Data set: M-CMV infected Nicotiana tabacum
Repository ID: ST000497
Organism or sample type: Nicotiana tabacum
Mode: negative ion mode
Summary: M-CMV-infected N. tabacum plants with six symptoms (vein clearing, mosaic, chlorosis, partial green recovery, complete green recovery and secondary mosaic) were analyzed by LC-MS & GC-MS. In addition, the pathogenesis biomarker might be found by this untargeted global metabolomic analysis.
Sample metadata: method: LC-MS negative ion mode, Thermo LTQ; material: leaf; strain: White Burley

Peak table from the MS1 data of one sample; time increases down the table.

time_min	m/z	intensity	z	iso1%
5.22	465.5	1.2e3	-	-
5.22	795.6	8.8e2	-	-
5.22	925.3	7.8e2	-	-
5.22	738.6	7.4e2	-	-
5.23	632.3	2.7e3	-	-
5.23	451.4	1.9e3	-	-
5.23	280.7	1.8e3	-	-
5.23	685.1	1.3e3	-	-
5.23	320.3	5.0e3	-	-
5.23	341.4	4.5e3	1	36
5.23	726.8	2.4e3	1	63
5.23	391.3	1.7e3	-	-
5.23	471.3	9.1e2	-	-
5.24	643.1	5.2e3	-	-
5.24	657.2	3.4e3	-	-
5.24	254.5	3.3e3	-	-
5.24	363.2	2.2e3	-	-
5.24	537.2	2.2e3	-	-
5.24	464.7	2.0e3	-	-
5.24	718.8	1.6e3	-	-
5.24	683.5	1.2e3	-	-
5.24	917.5	9.1e2	-	-
5.24	682.4	8.4e2	-	-
5.24	599.4	8.4e2	-	-
5.24	571.4	7.9e2	-	-
5.25	937.1	3.4e3	1	74
5.25	667.4	2.4e3	1	65
5.25	374.3	2.1e3	-	-
5.25	658.8	1.9e3	-	-
5.25	407.3	1.7e3	-	-
5.25	362.5	1.5e3	-	-
5.25	804.7	1.5e3	-	-
5.25	656.4	1.2e3	-	-
5.25	224.2	1.0e3	-	-
5.25	217.2	7.7e2	-	-
5.26	106.3	5.3e3	-	-
5.26	701.3	5.0e3	-	-
5.26	399.2	4.2e3	-	-
5.26	392.6	3.8e3	-	-
5.26	721.4	3.7e3	1	42
